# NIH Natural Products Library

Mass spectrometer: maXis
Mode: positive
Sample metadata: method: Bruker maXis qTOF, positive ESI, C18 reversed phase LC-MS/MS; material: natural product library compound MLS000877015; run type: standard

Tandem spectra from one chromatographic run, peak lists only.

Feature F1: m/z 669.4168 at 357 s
127.037: 7; 142.063: 9; 219.831: 7; 331.176: 6; 407.181: 17; 435.231: 6;
455.042: 7; 463.264: 9; 493.100: 7; 669.415: 100

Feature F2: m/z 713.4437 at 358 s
140.079: 25; 175.034: 24; 175.053: 23; 271.163: 24; 294.817: 23; 407.178: 25;
408.193: 29; 466.152: 28; 480.899: 27; 713.441: 100

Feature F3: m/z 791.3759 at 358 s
129.988: 7; 154.855: 6; 228.286: 7; 273.104: 11; 309.768: 7; 330.339: 8;
374.817: 10; 407.182: 100; 408.185: 26; 409.191: 11

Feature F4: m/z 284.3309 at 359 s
105.071: 8; 145.101: 15; 151.015: 13; 172.963: 11; 181.044: 13; 189.123: 8;
251.122: 13; 251.883: 19; 279.252: 13; 284.330: 100

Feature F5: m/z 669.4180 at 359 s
288.859: 20; 317.207: 23; 329.128: 20; 337.899: 31; 346.855: 26; 392.152: 21;
511.810: 21; 584.439: 20; 605.170: 22; 669.419: 100

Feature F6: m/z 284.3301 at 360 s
95.086: 11; 101.948: 11; 125.019: 12; 130.929: 12; 138.030: 12; 160.911: 13;
160.995: 11; 198.937: 14; 216.940: 17; 284.332: 100

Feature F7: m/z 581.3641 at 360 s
127.039: 13; 164.989: 11; 215.082: 13; 216.096: 11; 225.055: 12; 317.863: 12;
331.167: 22; 371.169: 15; 517.762: 12; 581.365: 100

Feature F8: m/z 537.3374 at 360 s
103.988: 7; 111.043: 7; 134.998: 7; 155.070: 6; 215.085: 11; 305.958: 6;
324.139: 6; 366.086: 6; 444.229: 7; 537.337: 100

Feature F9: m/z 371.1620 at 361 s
157.089: 43; 234.075: 47; 256.943: 56; 283.267: 46; 284.264: 43; 289.025: 53;
308.197: 45; 324.333: 100; 325.335: 81; 368.436: 54

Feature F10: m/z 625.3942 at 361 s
122.998: 37; 216.989: 42; 282.010: 29; 338.126: 30; 371.169: 50; 386.908: 29;
473.213: 30; 490.487: 32; 515.793: 30; 625.391: 100

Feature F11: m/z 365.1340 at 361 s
117.062: 34; 142.079: 42; 163.075: 25; 171.118: 100; 177.126: 28; 246.123: 33;
291.001: 19; 345.212: 20; 346.207: 32; 365.133: 36

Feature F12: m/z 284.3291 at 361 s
101.948: 13; 108.898: 13; 132.086: 14; 141.009: 16; 174.950: 20; 181.047: 13;
225.074: 13; 243.045: 13; 246.083: 16; 284.330: 100

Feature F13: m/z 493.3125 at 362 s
112.069: 6; 171.065: 11; 230.058: 6; 401.166: 6; 405.167: 8; 470.066: 6;
478.832: 7; 491.195: 6; 491.338: 6; 493.314: 100

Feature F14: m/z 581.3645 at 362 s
128.962: 30; 155.075: 20; 260.928: 32; 264.195: 18; 282.271: 18; 292.048: 19;
327.938: 19; 347.175: 40; 357.160: 22; 581.364: 100

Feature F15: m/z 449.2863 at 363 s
128.071: 22; 179.228: 22; 221.055: 20; 252.956: 21; 274.016: 20; 341.200: 21;
405.135: 27; 417.975: 23; 447.297: 25; 449.290: 100

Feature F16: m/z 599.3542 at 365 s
179.097: 35; 203.133: 34; 225.116: 37; 304.932: 37; 308.187: 39; 373.973: 43;
376.951: 36; 383.153: 39; 505.355: 100; 506.356: 34

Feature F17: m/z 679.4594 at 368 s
128.960: 38; 137.053: 35; 226.959: 35; 288.924: 66; 309.376: 37; 351.136: 42;
427.172: 32; 572.796: 37; 644.388: 34; 679.460: 100

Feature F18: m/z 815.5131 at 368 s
371.167: 33; 380.371: 42; 453.265: 31; 457.176: 32; 467.326: 34; 471.163: 34;
491.016: 31; 507.744: 32; 677.668: 46; 815.511: 100

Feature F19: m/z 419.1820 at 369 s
124.088: 49; 149.023: 41; 240.973: 37; 242.198: 36; 283.137: 38; 301.847: 37;
312.084: 47; 343.078: 36; 360.041: 35; 419.181: 100

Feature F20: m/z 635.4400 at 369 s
158.961: 93; 184.121: 86; 321.179: 82; 365.135: 98; 371.176: 86; 419.175: 86;
503.800: 86; 555.443: 91; 615.317: 100; 633.020: 84

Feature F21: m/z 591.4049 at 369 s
107.045: 23; 244.014: 17; 282.896: 23; 293.236: 22; 365.120: 15; 371.169: 17;
372.163: 18; 390.310: 17; 420.195: 16; 591.403: 100

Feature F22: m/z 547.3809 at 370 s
243.946: 22; 273.150: 17; 293.124: 19; 357.156: 23; 366.803: 17; 414.397: 20;
450.443: 18; 485.326: 18; 530.278: 19; 547.381: 100

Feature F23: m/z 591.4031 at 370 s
203.900: 51; 292.879: 55; 321.169: 57; 351.188: 53; 357.147: 45; 365.126: 51;
502.800: 47; 510.056: 55; 569.756: 70; 591.401: 100

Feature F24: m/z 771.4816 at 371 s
129.986: 33; 182.023: 24; 198.990: 24; 226.944: 31; 288.927: 35; 369.866: 29;
371.163: 42; 665.685: 25; 707.438: 25; 771.489: 100

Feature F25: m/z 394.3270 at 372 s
154.125: 47; 167.008: 42; 352.177: 37; 357.147: 40; 363.187: 22; 387.168: 29;
394.330: 100

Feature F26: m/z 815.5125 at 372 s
170.085: 14; 290.140: 12; 371.163: 17; 376.847: 13; 552.319: 12; 613.888: 12;
644.586: 15; 750.679: 15; 798.584: 12; 815.516: 100

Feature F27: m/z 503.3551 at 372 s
131.080: 31; 162.131: 31; 240.958: 25; 254.995: 31; 259.936: 29; 359.242: 34;
365.139: 27; 379.084: 29; 400.840: 29; 503.354: 100

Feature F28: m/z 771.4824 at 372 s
126.065: 11; 155.113: 11; 172.092: 9; 232.091: 10; 260.122: 9; 518.470: 11;
617.128: 10; 685.357: 14; 701.369: 9; 771.485: 100

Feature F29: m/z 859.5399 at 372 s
168.103: 23; 261.128: 33; 301.038: 27; 319.100: 26; 368.440: 23; 371.153: 28;
411.154: 26; 555.129: 25; 666.755: 33; 859.542: 100

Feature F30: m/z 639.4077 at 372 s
197.134: 20; 199.095: 20; 275.322: 21; 308.855: 21; 371.177: 22; 376.692: 30;
501.115: 19; 607.396: 35; 637.903: 24; 639.402: 100

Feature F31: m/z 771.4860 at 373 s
109.947: 5; 134.998: 5; 184.126: 7; 243.120: 5; 243.937: 6; 371.174: 7;
396.216: 5; 601.876: 5; 685.377: 7; 771.486: 100

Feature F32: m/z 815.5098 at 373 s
158.951: 29; 195.842: 28; 234.868: 30; 332.953: 26; 356.910: 28; 375.211: 25;
418.374: 30; 437.132: 26; 544.299: 28; 815.515: 100

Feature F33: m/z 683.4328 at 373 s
142.051: 18; 155.067: 18; 156.078: 28; 218.074: 21; 270.875: 20; 331.187: 18;
392.177: 18; 507.278: 18; 558.125: 20; 683.434: 100

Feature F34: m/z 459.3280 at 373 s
100.954: 23; 133.960: 19; 175.058: 22; 222.092: 28; 256.007: 21; 359.159: 19;
378.096: 20; 401.170: 23; 416.162: 20; 459.331: 100

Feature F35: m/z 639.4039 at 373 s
141.057: 16; 158.964: 13; 223.089: 13; 283.262: 17; 296.227: 13; 320.873: 15;
358.149: 13; 413.090: 16; 622.554: 13; 639.412: 100

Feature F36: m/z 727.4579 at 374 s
106.956: 3; 171.062: 4; 184.112: 3; 315.183: 3; 371.157: 3; 375.200: 3;
463.243: 3; 641.363: 11; 642.353: 4; 727.462: 100

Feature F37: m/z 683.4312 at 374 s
143.035: 4; 214.112: 4; 243.121: 10; 331.175: 6; 371.163: 8; 597.318: 6;
598.318: 4; 679.488: 4; 680.391: 5; 683.433: 100

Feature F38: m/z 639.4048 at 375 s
169.087: 12; 171.063: 21; 214.972: 13; 216.097: 13; 222.908: 11; 301.135: 13;
371.112: 16; 433.162: 13; 434.157: 12; 639.408: 100

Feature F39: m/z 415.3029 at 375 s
154.919: 100; 250.823: 100; 274.118: 91; 285.074: 80; 297.283: 73; 301.139: 98;
342.890: 69; 372.129: 73; 372.156: 78; 389.096: 73

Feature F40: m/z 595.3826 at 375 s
139.071: 16; 199.117: 13; 226.953: 19; 308.911: 14; 319.231: 16; 330.846: 16;
373.143: 14; 467.800: 13; 470.123: 22; 595.376: 100

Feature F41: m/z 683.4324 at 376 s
171.063: 4; 202.077: 5; 218.073: 5; 331.172: 5; 403.826: 3; 405.160: 6;
597.326: 5; 598.331: 4; 598.380: 4; 683.436: 100

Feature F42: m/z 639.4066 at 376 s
144.970: 5; 184.112: 9; 199.095: 7; 301.129: 7; 348.181: 8; 361.190: 18;
375.194: 9; 553.303: 12; 554.323: 9; 639.407: 100

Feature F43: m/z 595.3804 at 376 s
106.952: 13; 155.067: 20; 170.093: 12; 171.062: 19; 198.974: 12; 307.084: 12;
318.119: 15; 509.280: 15; 591.617: 13; 595.386: 100

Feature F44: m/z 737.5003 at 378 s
129.995: 12; 239.937: 10; 341.903: 10; 357.140: 9; 456.313: 9; 462.019: 10;
462.328: 9; 587.302: 9; 593.356: 10; 737.494: 100

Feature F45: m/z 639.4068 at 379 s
112.044: 6; 171.064: 6; 276.900: 6; 287.154: 7; 302.141: 5; 365.143: 7;
378.061: 5; 392.204: 6; 553.293: 10; 639.408: 100

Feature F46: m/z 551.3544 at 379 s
127.034: 4; 139.076: 4; 156.077: 5; 171.063: 8; 199.093: 4; 215.091: 9;
263.135: 4; 465.253: 8; 466.251: 4; 551.355: 100

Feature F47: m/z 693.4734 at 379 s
285.837: 7; 301.146: 21; 390.412: 8; 406.920: 8; 419.185: 11; 488.721: 9;
515.528: 8; 663.777: 8; 691.494: 8; 693.478: 100

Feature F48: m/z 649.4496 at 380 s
101.022: 3; 280.848: 3; 288.928: 4; 301.149: 3; 324.215: 3; 477.788: 3;
570.413: 4; 647.447: 3; 647.865: 4; 649.451: 100

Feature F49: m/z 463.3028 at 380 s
98.028: 30; 128.044: 23; 141.054: 24; 166.206: 26; 205.007: 25; 231.091: 25;
249.033: 23; 300.987: 22; 378.197: 40; 463.305: 100

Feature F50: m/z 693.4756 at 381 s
124.080: 31; 294.247: 20; 301.140: 100; 311.287: 29; 326.905: 21; 419.191: 22;
420.188: 22; 483.793: 22; 538.284: 32; 693.478: 68

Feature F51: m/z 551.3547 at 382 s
111.045: 9; 124.099: 8; 157.062: 8; 204.136: 8; 270.862: 9; 300.717: 8;
425.211: 11; 465.242: 12; 493.312: 8; 551.355: 100

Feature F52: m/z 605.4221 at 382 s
277.228: 4; 371.160: 3; 426.946: 4; 437.232: 10; 438.235: 3; 443.190: 4;
518.814: 4; 525.267: 3; 574.560: 3; 605.426: 100

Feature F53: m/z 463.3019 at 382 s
127.038: 7; 182.090: 8; 199.095: 7; 337.172: 7; 377.175: 10; 377.203: 9;
391.203: 7; 423.125: 8; 461.300: 9; 463.303: 100

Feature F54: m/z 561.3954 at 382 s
133.081: 5; 236.074: 4; 241.979: 4; 293.097: 4; 316.223: 4; 320.830: 4;
447.491: 5; 497.281: 4; 505.526: 4; 561.397: 100

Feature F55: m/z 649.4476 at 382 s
171.065: 20; 210.247: 21; 214.071: 25; 231.115: 21; 301.145: 23; 345.837: 23;
367.875: 22; 379.168: 19; 422.152: 20; 649.449: 100

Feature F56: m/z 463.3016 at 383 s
122.121: 8; 199.088: 6; 222.875: 7; 297.694: 8; 313.813: 6; 338.171: 7;
377.194: 12; 383.174: 6; 391.202: 8; 463.302: 100

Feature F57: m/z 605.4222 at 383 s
108.966: 21; 305.238: 21; 313.207: 18; 377.101: 20; 380.087: 19; 451.816: 21;
473.295: 21; 517.337: 24; 581.278: 18; 605.416: 100

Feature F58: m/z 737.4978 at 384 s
175.103: 12; 234.986: 11; 237.973: 12; 241.932: 18; 295.152: 11; 329.092: 14;
332.815: 13; 406.823: 12; 413.215: 17; 737.502: 100

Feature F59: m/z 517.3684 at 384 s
193.983: 5; 250.187: 4; 318.872: 4; 373.154: 4; 408.141: 4; 433.945: 5;
453.765: 4; 476.922: 4; 513.180: 4; 517.370: 100

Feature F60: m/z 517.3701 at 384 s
119.107: 3; 130.025: 3; 304.273: 3; 349.182: 5; 351.192: 3; 352.204: 3;
359.208: 3; 436.899: 3; 510.444: 3; 517.375: 100

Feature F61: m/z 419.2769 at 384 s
136.936: 11; 230.167: 11; 292.134: 12; 293.142: 10; 319.157: 10; 319.189: 11;
321.143: 10; 389.101: 12; 408.399: 15; 419.279: 100

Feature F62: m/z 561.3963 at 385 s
221.935: 11; 259.096: 12; 281.146: 12; 408.266: 11; 452.380: 11; 485.691: 11;
492.814: 12; 499.099: 11; 528.525: 13; 561.399: 100

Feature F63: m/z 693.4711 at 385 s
107.965: 10; 267.968: 9; 277.915: 10; 294.691: 13; 311.295: 9; 371.171: 12;
405.027: 9; 473.764: 9; 625.398: 9; 693.478: 100

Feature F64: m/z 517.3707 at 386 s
130.973: 19; 154.120: 19; 184.897: 13; 226.932: 16; 323.234: 13; 364.159: 14;
438.747: 16; 457.334: 19; 490.770: 16; 517.372: 100

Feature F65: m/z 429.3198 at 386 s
209.158: 8; 210.094: 6; 262.132: 5; 265.877: 6; 311.295: 24; 313.310: 6;
351.692: 5; 382.914: 7; 384.111: 6; 429.319: 100

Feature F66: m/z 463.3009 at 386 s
221.117: 28; 245.091: 38; 289.073: 30; 337.165: 31; 347.253: 29; 383.164: 30;
396.988: 29; 419.166: 54; 440.179: 31; 463.306: 100

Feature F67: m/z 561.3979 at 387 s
111.119: 25; 220.931: 20; 254.960: 22; 283.218: 21; 302.858: 23; 371.162: 21;
416.207: 20; 526.322: 24; 527.912: 21; 561.393: 100

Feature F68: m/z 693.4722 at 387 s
215.100: 21; 255.157: 21; 309.118: 20; 363.282: 22; 371.177: 32; 419.144: 19;
442.114: 24; 503.368: 21; 609.950: 21; 693.478: 100

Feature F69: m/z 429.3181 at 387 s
130.029: 6; 163.111: 7; 189.033: 17; 239.132: 8; 293.189: 6; 301.214: 6;
311.291: 12; 312.300: 6; 328.732: 7; 429.321: 100

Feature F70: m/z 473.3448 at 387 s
147.083: 22; 153.094: 27; 199.055: 18; 259.900: 19; 344.162: 24; 365.070: 20;
403.206: 17; 449.210: 21; 450.988: 22; 473.344: 100

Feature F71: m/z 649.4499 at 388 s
144.074: 40; 158.089: 51; 158.958: 36; 240.091: 39; 286.860: 33; 350.274: 37;
371.158: 36; 510.294: 34; 609.281: 38; 649.457: 100

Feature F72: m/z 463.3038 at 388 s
163.062: 32; 181.985: 32; 192.008: 24; 211.936: 28; 237.986: 26; 255.084: 31;
365.128: 24; 401.170: 25; 419.159: 33; 463.305: 100

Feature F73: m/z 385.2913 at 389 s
133.069: 10; 135.077: 12; 185.794: 11; 199.114: 13; 202.238: 8; 221.010: 15;
239.860: 12; 249.259: 9; 281.035: 11; 385.293: 100

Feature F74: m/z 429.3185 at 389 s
150.053: 20; 157.079: 20; 184.889: 23; 197.911: 22; 293.165: 20; 311.295: 33;
312.331: 17; 344.129: 24; 371.171: 20; 429.319: 100

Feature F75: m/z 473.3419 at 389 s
94.962: 21; 123.113: 25; 135.049: 28; 158.966: 27; 161.063: 24; 162.060: 28;
184.889: 27; 264.901: 22; 335.198: 28; 473.347: 100

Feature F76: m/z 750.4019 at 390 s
166.858: 35; 339.168: 37; 345.194: 42; 377.082: 34; 419.119: 31; 489.144: 42;
631.444: 41; 709.375: 100; 710.396: 61; 712.379: 58

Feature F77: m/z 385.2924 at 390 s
168.976: 24; 176.007: 21; 203.074: 28; 212.138: 29; 258.186: 26; 299.169: 27;
313.176: 20; 324.319: 27; 325.330: 38; 385.294: 100

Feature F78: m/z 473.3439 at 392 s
135.042: 4; 136.045: 4; 192.939: 4; 305.169: 5; 331.237: 5; 341.182: 5;
343.196: 4; 352.360: 4; 359.102: 4; 473.345: 100

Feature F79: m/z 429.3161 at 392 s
251.186: 14; 275.104: 12; 299.080: 12; 311.294: 24; 317.154: 15; 352.068: 13;
365.831: 16; 371.184: 18; 397.213: 13; 429.319: 100

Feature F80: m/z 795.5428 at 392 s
107.969: 8; 158.958: 9; 220.942: 14; 239.151: 10; 246.986: 10; 305.916: 9;
384.867: 8; 663.484: 9; 678.777: 9; 795.541: 100

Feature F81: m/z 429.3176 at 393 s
95.088: 7; 140.959: 5; 220.951: 6; 237.038: 6; 311.297: 7; 316.354: 6;
317.729: 5; 343.144: 5; 404.410: 6; 429.319: 100

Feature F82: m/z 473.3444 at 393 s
109.106: 12; 141.082: 12; 153.052: 10; 172.115: 11; 200.078: 11; 331.850: 11;
351.169: 11; 361.868: 11; 405.175: 13; 473.345: 100

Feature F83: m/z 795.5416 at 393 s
175.026: 12; 211.038: 11; 343.225: 12; 363.980: 14; 365.158: 15; 388.868: 11;
459.148: 12; 504.886: 13; 602.427: 11; 795.541: 100

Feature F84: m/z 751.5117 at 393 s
359.913: 8; 403.230: 7; 422.340: 9; 439.149: 9; 693.349: 9; 693.426: 9;
709.375: 34; 710.390: 12; 711.386: 12; 751.519: 100

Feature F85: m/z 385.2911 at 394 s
105.069: 9; 107.084: 12; 109.066: 10; 175.113: 9; 186.051: 9; 203.772: 10;
233.074: 11; 271.128: 9; 355.112: 9; 385.293: 100

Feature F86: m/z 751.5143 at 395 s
204.133: 6; 331.868: 5; 693.337: 6; 709.384: 18; 710.387: 12; 711.371: 5;
712.389: 7; 712.691: 5; 749.578: 5; 751.516: 100

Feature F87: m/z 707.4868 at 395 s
188.112: 3; 293.346: 4; 311.287: 3; 333.197: 3; 343.676: 4; 371.169: 4;
430.907: 4; 539.425: 4; 700.257: 4; 707.491: 100

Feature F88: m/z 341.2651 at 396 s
119.089: 37; 129.066: 23; 139.113: 31; 218.129: 37; 220.889: 53; 301.028: 35;
324.176: 42; 331.017: 4; 341.268: 100

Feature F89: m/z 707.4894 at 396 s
267.147: 4; 320.827: 3; 347.168: 3; 374.082: 3; 499.081: 4; 503.135: 4;
525.286: 7; 587.398: 3; 660.147: 4; 707.492: 100

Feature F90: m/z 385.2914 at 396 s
96.095: 21; 97.067: 19; 119.085: 17; 144.082: 23; 184.891: 21; 187.139: 18;
237.112: 20; 277.314: 20; 309.211: 24; 385.293: 100

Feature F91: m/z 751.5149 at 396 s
215.129: 18; 239.065: 20; 374.082: 16; 693.339: 23; 695.352: 24; 709.383: 36;
710.388: 20; 711.384: 39; 712.388: 20; 751.520: 100

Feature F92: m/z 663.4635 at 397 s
148.111: 2; 192.911: 2; 204.942: 2; 309.218: 2; 311.245: 3; 314.201: 2;
341.263: 3; 389.822: 2; 391.301: 2; 663.468: 100

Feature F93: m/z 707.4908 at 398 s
216.925: 9; 315.165: 8; 323.173: 7; 328.854: 9; 442.837: 7; 460.172: 8;
507.237: 8; 661.430: 8; 694.910: 11; 707.488: 100

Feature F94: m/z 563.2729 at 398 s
137.027: 18; 183.112: 100; 184.113: 21; 278.734: 20; 284.069: 19; 297.243: 32;
299.089: 71; 300.095: 26; 304.380: 16; 561.398: 23

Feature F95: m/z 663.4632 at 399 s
178.110: 3; 310.077: 3; 331.194: 3; 482.270: 3; 525.964: 3; 554.163: 3;
574.569: 3; 634.323: 4; 646.851: 3; 663.461: 100

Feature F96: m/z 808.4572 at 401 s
281.135: 9; 365.194: 22; 366.199: 8; 369.155: 3; 383.199: 3; 406.236: 6;
422.204: 3; 425.215: 100; 426.220: 28; 427.226: 6

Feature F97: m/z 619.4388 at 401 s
236.126: 5; 266.266: 5; 406.241: 4; 425.668: 5; 503.474: 6; 517.138: 5;
523.216: 5; 598.521: 7; 616.851: 6; 619.441: 100

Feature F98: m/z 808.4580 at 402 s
216.796: 9; 222.819: 9; 281.136: 10; 365.194: 22; 385.203: 8; 406.232: 11;
422.222: 9; 425.216: 100; 425.831: 8; 426.219: 27

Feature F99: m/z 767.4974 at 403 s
133.065: 10; 135.044: 61; 161.060: 12; 283.167: 14; 311.161: 12; 312.176: 10;
346.789: 10; 384.253: 100; 385.259: 38; 386.265: 12

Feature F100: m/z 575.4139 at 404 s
190.151: 16; 230.888: 14; 242.837: 18; 330.907: 16; 371.149: 15; 372.162: 19;
460.176: 17; 518.396: 14; 554.083: 14; 575.410: 100

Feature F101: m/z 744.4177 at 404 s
171.119: 13; 189.126: 15; 252.224: 14; 361.103: 13; 361.177: 100; 362.182: 52;
364.268: 15; 406.234: 40; 407.234: 17; 661.245: 13

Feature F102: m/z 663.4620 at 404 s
129.985: 8; 310.213: 8; 312.281: 8; 322.858: 13; 335.131: 9; 356.906: 8;
376.313: 8; 378.176: 9; 406.231: 11; 663.467: 100

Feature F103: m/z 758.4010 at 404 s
132.173: 40; 203.028: 42; 300.096: 42; 362.178: 42; 375.437: 42; 376.314: 64;
406.235: 100; 407.242: 64; 462.266: 42; 467.239: 39

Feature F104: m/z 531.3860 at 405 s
224.919: 10; 250.181: 10; 350.126: 11; 379.145: 10; 384.044: 9; 432.065: 10;
463.119: 11; 484.586: 11; 529.229: 10; 531.385: 100

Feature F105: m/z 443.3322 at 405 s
157.085: 5; 157.124: 4; 193.769: 4; 261.128: 4; 276.926: 4; 323.252: 4;
345.368: 6; 376.368: 4; 438.218: 4; 443.338: 100

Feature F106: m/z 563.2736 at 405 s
101.038: 41; 183.114: 100; 184.132: 42; 265.176: 80; 267.065: 37; 281.286: 37;
284.061: 70; 299.089: 70; 360.832: 42; 561.394: 38

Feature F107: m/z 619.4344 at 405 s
129.057: 5; 180.097: 5; 302.151: 5; 308.250: 4; 328.851: 5; 344.181: 5;
483.377: 6; 487.359: 4; 496.346: 5; 619.441: 100

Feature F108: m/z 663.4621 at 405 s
162.943: 21; 261.031: 25; 309.068: 26; 309.289: 20; 371.173: 21; 377.179: 21;
547.470: 19; 550.291: 28; 659.738: 22; 663.465: 100

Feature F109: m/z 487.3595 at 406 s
172.004: 6; 276.122: 6; 307.168: 6; 311.259: 6; 361.301: 7; 407.808: 7;
419.185: 6; 432.098: 5; 483.531: 5; 487.362: 100

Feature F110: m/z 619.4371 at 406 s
142.935: 9; 193.078: 14; 232.103: 11; 265.965: 10; 339.240: 10; 412.269: 10;
501.107: 13; 562.153: 13; 616.891: 10; 619.443: 100

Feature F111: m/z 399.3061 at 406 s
151.074: 9; 177.118: 12; 216.003: 9; 217.104: 9; 243.266: 9; 283.259: 8;
283.294: 10; 315.138: 8; 348.683: 8; 399.310: 100

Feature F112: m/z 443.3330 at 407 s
121.126: 8; 131.084: 7; 261.131: 6; 306.878: 5; 354.335: 6; 388.288: 6;
404.810: 5; 412.471: 6; 432.329: 4; 443.333: 100

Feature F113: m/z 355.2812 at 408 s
119.070: 23; 140.962: 44; 187.005: 23; 187.114: 27; 215.103: 34; 220.942: 36;
266.237: 37; 310.164: 23; 348.262: 20; 355.283: 100

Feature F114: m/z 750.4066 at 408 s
177.110: 32; 255.046: 30; 388.242: 32; 693.349: 47; 694.344: 51; 696.345: 29;
709.376: 91; 710.391: 69; 711.380: 100; 712.382: 51

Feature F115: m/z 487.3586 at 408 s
107.924: 22; 184.883: 18; 239.940: 28; 240.100: 15; 289.977: 19; 388.248: 22;
401.206: 20; 402.172: 34; 406.233: 23; 487.361: 100

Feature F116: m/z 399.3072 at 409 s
173.068: 8; 175.016: 7; 199.024: 8; 238.994: 7; 256.306: 10; 289.882: 6;
311.298: 8; 335.187: 8; 347.134: 9; 399.310: 100

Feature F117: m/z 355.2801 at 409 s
99.063: 12; 111.044: 11; 259.134: 9; 275.200: 17; 280.012: 15; 295.251: 12;
353.358: 19; 355.282: 100

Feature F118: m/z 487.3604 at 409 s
217.997: 7; 245.138: 8; 262.993: 6; 395.277: 8; 419.192: 8; 424.658: 7;
440.224: 6; 465.680: 8; 485.117: 7; 487.363: 100
